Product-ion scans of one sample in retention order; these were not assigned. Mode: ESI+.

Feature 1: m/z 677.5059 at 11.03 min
362.225 : 5; 426.352 : 6; 474.397 : 30; 538.376 : 100; 539.403 : 5; 565.410 : 56; 572.465 : 21; 630.474 : 11; 643.549 : 18; 645.593 : 17

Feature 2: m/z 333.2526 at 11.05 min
123.148 : 9; 211.127 : 8; 217.116 : 7; 250.148 : 14; 259.261 : 8; 273.223 : 11; 274.982 : 12; 277.206 : 11; 287.180 : 18; 315.226 : 100

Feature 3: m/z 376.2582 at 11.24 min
209.091 : 13; 275.255 : 8; 291.249 : 9; 292.202 : 22; 293.246 : 100; 294.310 : 15; 302.222 : 44; 306.208 : 22; 358.299 : 72; 359.260 : 18

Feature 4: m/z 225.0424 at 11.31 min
105.008 : 24; 113.054 : 9; 123.014 : 8; 137.037 : 9; 165.131 : 8; 179.209 : 17; 197.159 : 7; 207.150 : 100; 208.977 : 86; 210.975 : 8

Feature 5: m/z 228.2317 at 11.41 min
114.052 : 15; 127.166 : 10; 168.161 : 22; 175.205 : 19; 183.150 : 9; 186.097 : 21; 192.237 : 19; 193.140 : 36; 210.165 : 100; 211.135 : 81

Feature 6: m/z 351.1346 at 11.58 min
109.101 : 7; 128.952 : 11; 135.080 : 10; 149.059 : 19; 195.139 : 9; 229.122 : 12; 268.894 : 8; 319.111 : 11; 333.274 : 9; 351.134 : 100

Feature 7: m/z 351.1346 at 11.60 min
229.119 : 15; 291.196 : 13; 293.195 : 19; 305.289 : 13; 309.228 : 11; 315.375 : 15; 319.250 : 9; 323.329 : 8; 333.198 : 100; 334.267 : 18

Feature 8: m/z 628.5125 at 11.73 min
140.034 : 5; 342.265 : 2; 377.237 : 2; 474.415 : 5; 489.404 : 25; 490.385 : 6; 515.463 : 6; 516.422 : 100; 517.413 : 16; 611.499 : 3

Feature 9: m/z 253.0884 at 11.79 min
179.201 : 9; 193.110 : 19; 195.049 : 21; 197.205 : 9; 207.175 : 16; 211.058 : 24; 217.264 : 22; 221.202 : 20; 235.173 : 100; 236.174 : 11

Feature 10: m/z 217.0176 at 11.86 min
115.027 : 12; 149.106 : 14; 155.033 : 53; 157.060 : 53; 161.130 : 24; 173.063 : 64; 175.190 : 29; 176.017 : 68; 189.168 : 20; 199.115 : 100

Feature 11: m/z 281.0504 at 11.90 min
123.167 : 8; 149.093 : 6; 151.143 : 4; 179.182 : 4; 221.133 : 9; 245.207 : 42; 246.240 : 19; 262.330 : 4; 263.247 : 100; 264.254 : 39

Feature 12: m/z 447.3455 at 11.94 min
85.101 : 28; 99.035 : 22; 141.035 : 100; 289.121 : 92; 307.117 : 41; 387.136 : 15; 389.113 : 16; 429.258 : 78; 430.290 : 24; 431.070 : 63

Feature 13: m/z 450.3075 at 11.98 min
348.323 : 13; 365.041 : 15; 366.174 : 12; 376.188 : 9; 377.417 : 9; 390.312 : 14; 391.241 : 10; 392.280 : 100; 432.412 : 52; 433.379 : 12

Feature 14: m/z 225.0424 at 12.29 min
105.033 : 32; 123.116 : 6; 165.056 : 5; 166.957 : 12; 184.889 : 11; 197.096 : 6; 207.174 : 5; 208.032 : 5; 209.029 : 100; 211.008 : 16

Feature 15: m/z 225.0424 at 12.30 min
105.040 : 16; 137.146 : 4; 165.187 : 4; 179.188 : 14; 189.164 : 4; 197.235 : 5; 207.244 : 58; 208.229 : 13; 209.047 : 100; 211.120 : 13

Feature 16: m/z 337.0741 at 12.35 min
149.093 : 12; 231.021 : 11; 249.141 : 12; 259.160 : 9; 277.031 : 14; 279.268 : 17; 281.196 : 9; 291.204 : 10; 319.290 : 100; 320.347 : 9

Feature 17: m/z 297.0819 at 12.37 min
112.997 : 4; 135.026 : 5; 193.191 : 3; 219.123 : 7; 233.295 : 3; 239.197 : 3; 251.283 : 4; 261.255 : 7; 279.245 : 100; 281.101 : 93

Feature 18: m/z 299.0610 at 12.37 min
135.081 : 42; 149.060 : 12; 149.096 : 10; 177.091 : 100; 197.115 : 13; 199.073 : 20; 215.143 : 31; 225.146 : 10; 239.162 : 11; 243.138 : 9

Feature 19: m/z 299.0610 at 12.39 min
135.082 : 59; 177.031 : 96; 197.072 : 26; 199.052 : 100; 215.242 : 28; 225.127 : 29; 239.093 : 48; 243.191 : 30; 281.260 : 71; 283.050 : 78

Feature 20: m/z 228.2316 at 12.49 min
88.101 : 7; 111.145 : 9; 126.133 : 6; 128.056 : 20; 168.089 : 19; 169.100 : 7; 193.112 : 28; 196.210 : 6; 210.189 : 100; 211.247 : 50

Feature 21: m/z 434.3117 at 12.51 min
171.191 : 34; 321.284 : 33; 322.857 : 45; 348.957 : 18; 350.243 : 15; 376.401 : 84; 377.345 : 15; 391.190 : 17; 416.336 : 100; 417.284 : 88

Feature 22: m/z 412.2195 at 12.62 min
313.268 : 6; 355.178 : 34; 356.173 : 100; 357.243 : 7; 369.216 : 13; 370.334 : 2; 394.274 : 7; 395.384 : 9

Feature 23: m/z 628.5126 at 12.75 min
140.044 : 7; 342.308 : 5; 377.288 : 4; 474.507 : 8; 489.418 : 38; 490.445 : 8; 515.460 : 14; 516.414 : 100; 517.453 : 23; 611.515 : 5

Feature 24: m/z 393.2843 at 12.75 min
128.954 : 5; 149.060 : 5; 170.141 : 4; 171.146 : 3; 208.115 : 6; 307.185 : 4; 308.197 : 32; 309.201 : 100; 375.247 : 64; 376.259 : 18

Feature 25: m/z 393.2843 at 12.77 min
291.308 : 4; 308.199 : 9; 309.237 : 19; 333.273 : 4; 335.216 : 2; 357.349 : 3; 375.301 : 100; 376.298 : 92

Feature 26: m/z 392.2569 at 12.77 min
170.141 : 6; 171.146 : 3; 290.182 : 4; 306.181 : 19; 307.185 : 64; 308.187 : 100; 309.174 : 2; 364.252 : 4; 374.244 : 21

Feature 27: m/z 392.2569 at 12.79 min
170.105 : 4; 289.290 : 2; 290.198 : 8; 306.214 : 4; 307.233 : 12; 308.236 : 32; 309.196 : 4; 374.323 : 100

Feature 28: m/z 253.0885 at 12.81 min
123.057 : 9; 137.152 : 9; 151.082 : 12; 192.994 : 33; 195.065 : 29; 197.116 : 11; 211.094 : 30; 217.237 : 22; 235.149 : 100; 236.104 : 9

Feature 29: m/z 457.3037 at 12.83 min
267.194 : 8; 349.726 : 8; 373.356 : 12; 397.102 : 24; 399.337 : 100; 415.161 : 13; 425.518 : 10; 439.297 : 49; 440.415 : 22; 449.399 : 18

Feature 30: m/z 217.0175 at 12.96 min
95.081 : 21; 155.039 : 70; 157.039 : 75; 158.001 : 20; 173.118 : 100; 175.215 : 33; 176.006 : 71; 189.129 : 21; 199.127 : 85; 199.966 : 19

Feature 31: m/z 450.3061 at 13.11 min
390.352 : 12; 391.263 : 24; 392.288 : 100; 394.270 : 5; 406.266 : 6; 414.397 : 7; 422.489 : 5; 432.280 : 47; 433.334 : 13; 434.290 : 6

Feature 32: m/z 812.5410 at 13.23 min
207.906 : 19; 605.591 : 15; 613.637 : 2; 627.620 : 100; 714.670 : 8; 715.753 : 3; 725.563 : 15; 726.588 : 3

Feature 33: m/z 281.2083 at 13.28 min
97.061 : 7; 123.063 : 9; 193.159 : 9; 221.204 : 7; 223.233 : 9; 235.123 : 11; 245.224 : 38; 246.181 : 31; 263.228 : 100; 264.184 : 80

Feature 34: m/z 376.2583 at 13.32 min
128.930 : 9; 203.178 : 13; 209.026 : 17; 293.189 : 75; 294.209 : 25; 302.151 : 53; 316.187 : 12; 318.251 : 14; 358.274 : 100; 359.300 : 40

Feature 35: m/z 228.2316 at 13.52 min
167.064 : 9; 168.079 : 23; 170.109 : 17; 172.178 : 11; 175.161 : 17; 182.160 : 20; 192.225 : 18; 193.206 : 38; 210.155 : 100; 211.162 : 20

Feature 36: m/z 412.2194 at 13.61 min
257.090 : 4; 313.153 : 21; 328.164 : 2; 355.150 : 100; 356.158 : 78; 369.215 : 5; 412.221 : 76

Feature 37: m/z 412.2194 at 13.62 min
313.199 : 8; 355.217 : 38; 356.208 : 100; 357.230 : 3; 369.280 : 13

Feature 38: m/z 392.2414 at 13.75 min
306.181 : 11; 307.185 : 36; 308.187 : 56; 374.244 : 7; 392.245 : 100

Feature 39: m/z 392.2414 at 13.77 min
224.143 : 3; 289.152 : 5; 290.172 : 11; 306.198 : 33; 307.202 : 100; 308.177 : 74; 309.151 : 8; 363.239 : 6; 364.242 : 4; 374.286 : 82

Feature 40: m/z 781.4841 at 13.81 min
390.191 : 100; 683.607 : 34; 696.988 : 22; 719.114 : 21; 720.378 : 24; 723.412 : 47; 724.161 : 20; 738.408 : 26; 763.509 : 46; 764.528 : 32

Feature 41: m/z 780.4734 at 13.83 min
269.257 : 18; 594.746 : 20; 595.831 : 21; 665.401 : 21; 721.610 : 44; 722.411 : 18; 730.240 : 18; 731.209 : 25; 762.730 : 73; 763.689 : 100

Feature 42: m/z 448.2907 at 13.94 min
313.316 : 2; 390.400 : 11; 391.307 : 100; 431.321 : 13; 432.421 : 2

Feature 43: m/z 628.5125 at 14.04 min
377.308 : 4; 474.432 : 14; 489.365 : 11; 516.403 : 100; 517.419 : 20; 526.430 : 4; 543.485 : 6; 544.390 : 4; 610.476 : 4; 611.430 : 4

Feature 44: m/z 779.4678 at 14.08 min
578.684 : 30; 580.760 : 69; 592.723 : 40; 594.741 : 100; 681.953 : 38; 692.215 : 23; 719.401 : 43; 737.047 : 27; 748.281 : 40; 761.552 : 58

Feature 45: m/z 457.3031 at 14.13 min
217.268 : 3; 295.180 : 4; 371.835 : 4; 383.305 : 4; 397.152 : 7; 399.232 : 100; 439.364 : 20; 440.342 : 8; 448.267 : 4; 449.136 : 11

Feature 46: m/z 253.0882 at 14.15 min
95.006 : 8; 151.053 : 6; 192.990 : 16; 195.092 : 21; 196.035 : 8; 197.241 : 9; 211.116 : 32; 217.213 : 12; 235.165 : 100; 236.264 : 11

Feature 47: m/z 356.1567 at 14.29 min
223.094 : 21; 227.277 : 19; 255.216 : 31; 256.165 : 27; 288.173 : 85; 299.172 : 24; 300.301 : 71; 313.226 : 75; 338.305 : 100; 339.361 : 70

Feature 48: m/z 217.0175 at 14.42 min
155.120 : 49; 157.089 : 100; 158.044 : 15; 159.199 : 8; 161.145 : 19; 173.056 : 63; 175.078 : 14; 175.967 : 46; 189.193 : 11; 199.159 : 58

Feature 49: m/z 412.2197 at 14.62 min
257.090 : 4; 313.153 : 21; 328.163 : 2; 355.150 : 100; 356.158 : 79; 369.215 : 4; 412.221 : 80

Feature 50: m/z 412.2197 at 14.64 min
313.195 : 8; 355.225 : 36; 356.213 : 100; 369.272 : 13

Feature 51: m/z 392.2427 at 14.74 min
306.181 : 13; 307.185 : 41; 308.187 : 54; 309.173 : 1; 364.251 : 1; 392.245 : 100

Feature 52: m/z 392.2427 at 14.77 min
224.095 : 3; 289.225 : 4; 290.221 : 7; 306.261 : 30; 307.226 : 100; 308.191 : 67; 309.175 : 8; 363.277 : 6; 364.269 : 3; 374.281 : 22

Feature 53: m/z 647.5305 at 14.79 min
140.048 : 4; 396.337 : 5; 508.425 : 70; 509.559 : 5; 526.588 : 10; 535.481 : 100; 536.509 : 10; 600.598 : 33; 601.628 : 4; 629.645 : 10

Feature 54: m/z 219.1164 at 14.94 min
90.993 : 100; 135.048 : 28; 141.021 : 29; 149.039 : 30; 159.089 : 27; 163.149 : 14; 175.149 : 20; 177.181 : 20; 177.987 : 52; 201.176 : 44

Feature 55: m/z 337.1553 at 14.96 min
149.087 : 7; 151.012 : 5; 191.153 : 5; 209.185 : 10; 233.249 : 3; 249.256 : 4; 277.217 : 8; 281.170 : 6; 301.320 : 13; 319.226 : 100

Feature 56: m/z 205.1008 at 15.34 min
135.081 : 1; 135.117 : 1; 149.132 : 1; 163.968 : 1; 164.920 : 1; 177.092 : 1; 177.128 : 1; 187.924 : 1; 203.085 : 2; 205.101 : 100

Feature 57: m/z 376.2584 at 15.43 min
233.129 : 8; 255.249 : 9; 257.247 : 9; 292.045 : 13; 293.194 : 81; 294.200 : 20; 302.287 : 33; 330.253 : 9; 358.271 : 100; 359.261 : 39

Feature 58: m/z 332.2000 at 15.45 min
219.166 : 18; 244.266 : 26; 247.116 : 20; 248.217 : 19; 272.264 : 34; 290.130 : 21; 296.186 : 18; 309.375 : 17; 314.291 : 100; 315.269 : 52

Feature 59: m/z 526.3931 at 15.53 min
227.133 : 19; 385.261 : 36; 508.388 : 8; 509.409 : 100

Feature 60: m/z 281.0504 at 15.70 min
161.042 : 4; 163.086 : 5; 165.142 : 4; 179.142 : 4; 223.135 : 7; 235.198 : 4; 245.193 : 34; 246.243 : 15; 263.215 : 100; 264.198 : 30

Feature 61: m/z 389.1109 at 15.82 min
127.172 : 9; 255.234 : 11; 329.168 : 24; 330.998 : 9; 333.218 : 19; 347.350 : 9; 353.262 : 10; 361.085 : 13; 371.191 : 100; 372.180 : 36

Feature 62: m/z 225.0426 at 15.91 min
151.114 : 9; 167.118 : 16; 179.216 : 23; 183.100 : 14; 183.959 : 10; 189.149 : 9; 197.160 : 12; 207.246 : 100; 208.015 : 12; 209.069 : 57

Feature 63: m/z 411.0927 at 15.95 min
217.034 : 18; 351.334 : 12; 352.300 : 9; 353.260 : 9; 355.271 : 10; 369.365 : 9; 379.819 : 10; 392.389 : 21; 393.344 : 100; 394.373 : 48

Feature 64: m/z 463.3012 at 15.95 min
127.921 : 4; 128.954 : 4; 147.019 : 4; 164.921 : 5; 172.941 : 4; 241.809 : 4; 283.282 : 5; 303.182 : 15; 375.251 : 6; 463.302 : 100

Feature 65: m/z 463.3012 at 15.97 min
341.383 : 7; 371.055 : 9; 376.319 : 9; 403.269 : 24; 405.265 : 100; 419.335 : 7; 428.402 : 9; 445.350 : 50; 446.270 : 49; 455.065 : 72

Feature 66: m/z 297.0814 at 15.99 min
141.110 : 4; 181.141 : 10; 193.074 : 6; 205.148 : 7; 219.124 : 59; 237.251 : 7; 251.287 : 7; 261.216 : 10; 279.209 : 100; 281.107 : 98

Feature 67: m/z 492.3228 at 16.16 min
364.373 : 4; 393.103 : 6; 418.329 : 4; 432.276 : 6; 436.303 : 7; 473.675 : 5; 474.358 : 60; 475.299 : 100; 476.214 : 5; 483.990 : 13

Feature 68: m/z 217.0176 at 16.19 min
114.985 : 9; 128.848 : 60; 155.143 : 74; 156.990 : 98; 173.079 : 81; 175.167 : 16; 176.026 : 44; 189.179 : 59; 194.087 : 8; 199.095 : 100

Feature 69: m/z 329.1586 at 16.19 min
98.984 : 100; 149.060 : 13; 174.991 : 14; 179.070 : 13; 187.112 : 100; 195.036 : 20; 209.096 : 22; 268.264 : 41; 269.190 : 19; 310.311 : 11

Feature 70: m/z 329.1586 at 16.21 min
187.087 : 51; 209.175 : 22; 213.045 : 31; 217.074 : 23; 250.948 : 36; 253.020 : 69; 268.295 : 33; 269.207 : 49; 273.087 : 100; 311.318 : 57

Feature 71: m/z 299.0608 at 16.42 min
135.119 : 23; 199.145 : 14; 239.138 : 14; 263.226 : 20; 264.230 : 21; 270.291 : 34; 271.313 : 26; 281.198 : 100; 282.212 : 50; 283.045 : 41

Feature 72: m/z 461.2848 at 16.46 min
303.107 : 25; 339.204 : 23; 359.256 : 14; 377.040 : 12; 401.173 : 24; 403.307 : 19; 405.327 : 22; 425.375 : 20; 443.307 : 100; 444.323 : 54

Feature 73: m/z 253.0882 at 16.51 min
59.069 : 10; 151.134 : 10; 193.051 : 35; 195.098 : 31; 196.175 : 10; 207.238 : 14; 210.994 : 38; 217.232 : 15; 235.191 : 100; 236.186 : 9

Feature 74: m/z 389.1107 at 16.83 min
123.084 : 18; 269.282 : 33; 329.335 : 15; 331.259 : 22; 333.327 : 13; 361.373 : 14; 370.749 : 37; 371.413 : 100; 372.331 : 34; 380.299 : 19

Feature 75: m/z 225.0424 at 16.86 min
111.093 : 7; 113.112 : 8; 165.096 : 8; 167.146 : 7; 183.216 : 15; 189.148 : 12; 206.211 : 14; 207.137 : 100; 208.067 : 8; 209.025 : 31

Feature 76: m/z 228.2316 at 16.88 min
128.061 : 31; 168.057 : 22; 170.081 : 59; 172.174 : 11; 175.102 : 16; 186.186 : 16; 192.184 : 16; 193.139 : 34; 210.172 : 100; 211.173 : 81

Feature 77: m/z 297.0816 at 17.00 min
151.064 : 9; 177.220 : 6; 179.063 : 6; 193.084 : 7; 219.142 : 19; 233.202 : 7; 251.203 : 6; 261.273 : 23; 279.236 : 81; 281.053 : 100

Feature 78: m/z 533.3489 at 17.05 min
194.984 : 27; 457.251 : 28; 475.383 : 35; 477.217 : 36; 489.233 : 20; 497.727 : 22; 515.387 : 100; 516.328 : 46; 524.756 : 57; 525.411 : 26

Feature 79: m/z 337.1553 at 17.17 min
95.085 : 4; 109.101 : 4; 123.116 : 5; 135.080 : 5; 137.132 : 2; 151.147 : 3; 163.147 : 3; 281.153 : 2; 316.864 : 2; 337.156 : 100

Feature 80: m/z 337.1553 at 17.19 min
177.137 : 5; 193.183 : 8; 235.197 : 7; 263.178 : 5; 277.106 : 20; 279.329 : 6; 281.127 : 5; 291.348 : 5; 295.138 : 5; 319.265 : 100

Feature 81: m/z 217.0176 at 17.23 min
111.116 : 16; 129.064 : 16; 155.017 : 71; 157.062 : 96; 161.194 : 28; 173.036 : 92; 175.144 : 45; 175.968 : 50; 189.114 : 26; 199.137 : 100

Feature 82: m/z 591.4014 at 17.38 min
265.089 : 6; 363.221 : 5; 428.331 : 7; 531.335 : 7; 532.245 : 6; 533.329 : 87; 535.284 : 5; 555.414 : 7; 573.339 : 46; 574.381 : 100

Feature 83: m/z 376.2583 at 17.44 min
167.114 : 10; 291.189 : 15; 292.317 : 14; 293.203 : 63; 302.306 : 19; 316.252 : 16; 317.202 : 10; 332.278 : 9; 358.292 : 100; 359.310 : 51

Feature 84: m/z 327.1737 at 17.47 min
105.021 : 9; 175.014 : 11; 205.085 : 13; 207.180 : 88; 251.060 : 61; 267.234 : 27; 284.355 : 35; 285.295 : 19; 291.277 : 11; 309.204 : 100

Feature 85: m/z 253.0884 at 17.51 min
109.096 : 8; 123.105 : 8; 151.097 : 13; 165.194 : 10; 193.046 : 21; 194.906 : 21; 207.224 : 16; 210.991 : 29; 217.204 : 11; 235.137 : 100

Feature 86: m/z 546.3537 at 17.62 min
183.980 : 100; 485.295 : 5; 486.329 : 3; 528.386 : 78; 529.357 : 68

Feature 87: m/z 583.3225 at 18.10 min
341.307 : 32; 385.100 : 3; 415.313 : 3; 497.335 : 5; 510.427 : 4; 523.331 : 8; 525.409 : 6; 539.614 : 10; 565.372 : 100; 566.468 : 5

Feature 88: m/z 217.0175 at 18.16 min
110.946 : 15; 128.939 : 12; 146.998 : 9; 155.031 : 48; 157.045 : 100; 161.067 : 10; 173.086 : 60; 176.033 : 57; 189.151 : 20; 199.014 : 74

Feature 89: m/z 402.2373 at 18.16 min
128.954 : 1; 283.263 : 1; 318.180 : 2; 342.273 : 2; 402.239 : 100

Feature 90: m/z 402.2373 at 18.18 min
240.256 : 12; 283.235 : 29; 318.294 : 48; 341.310 : 17; 342.251 : 100; 343.322 : 35; 366.403 : 21; 383.715 : 37; 384.356 : 79; 385.308 : 48

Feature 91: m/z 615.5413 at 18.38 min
140.003 : 4; 364.295 : 4; 460.460 : 7; 475.483 : 3; 476.467 : 37; 477.504 : 6; 502.488 : 16; 503.490 : 100; 504.472 : 17; 598.535 : 3

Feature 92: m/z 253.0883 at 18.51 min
59.068 : 17; 95.063 : 9; 123.152 : 9; 151.138 : 9; 193.081 : 24; 195.105 : 41; 207.182 : 20; 211.059 : 42; 235.193 : 100; 236.208 : 13

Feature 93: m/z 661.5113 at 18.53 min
265.238 : 17; 474.412 : 48; 508.411 : 57; 522.416 : 94; 549.477 : 100; 550.443 : 19; 556.515 : 22; 603.596 : 42; 643.574 : 27; 644.703 : 19

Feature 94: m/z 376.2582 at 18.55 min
255.194 : 12; 293.267 : 47; 302.250 : 19; 316.168 : 14; 318.286 : 21; 320.073 : 10; 341.331 : 11; 358.245 : 100; 359.234 : 36; 361.375 : 11

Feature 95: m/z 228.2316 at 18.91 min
88.047 : 25; 101.988 : 25; 128.095 : 56; 168.071 : 35; 170.177 : 49; 186.128 : 32; 192.181 : 26; 193.194 : 25; 210.149 : 100; 211.151 : 42

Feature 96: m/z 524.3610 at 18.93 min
104.107 : 2; 184.073 : 100; 185.077 : 33; 186.078 : 22; 506.351 : 3; 524.359 : 3

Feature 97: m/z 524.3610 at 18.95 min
184.024 : 86; 185.004 : 38; 186.008 : 22; 339.396 : 3; 504.387 : 4; 506.397 : 100; 507.462 : 3

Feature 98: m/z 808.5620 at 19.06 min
518.445 : 56; 614.699 : 44; 623.810 : 48; 705.115 : 100; 721.644 : 46; 764.231 : 38; 766.629 : 41; 773.439 : 46; 790.510 : 63; 791.612 : 62

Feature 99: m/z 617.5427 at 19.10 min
225.986 : 6; 462.455 : 10; 463.454 : 6; 476.490 : 10; 477.469 : 28; 478.417 : 29; 503.472 : 36; 504.467 : 100; 505.468 : 80; 600.404 : 9

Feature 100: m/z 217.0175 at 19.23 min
111.035 : 14; 155.015 : 33; 157.091 : 100; 161.113 : 10; 173.009 : 71; 175.115 : 15; 175.974 : 48; 189.185 : 13; 199.069 : 72; 200.140 : 10

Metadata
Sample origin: Homo sapiens
MS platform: LTQ Orbitrap Velos
Sample: time: 0 hours; method: lipidomics, positive mode; treatment: MERS-CoV expressing RFP infection; material: Calu-3 2B4 cells
Title: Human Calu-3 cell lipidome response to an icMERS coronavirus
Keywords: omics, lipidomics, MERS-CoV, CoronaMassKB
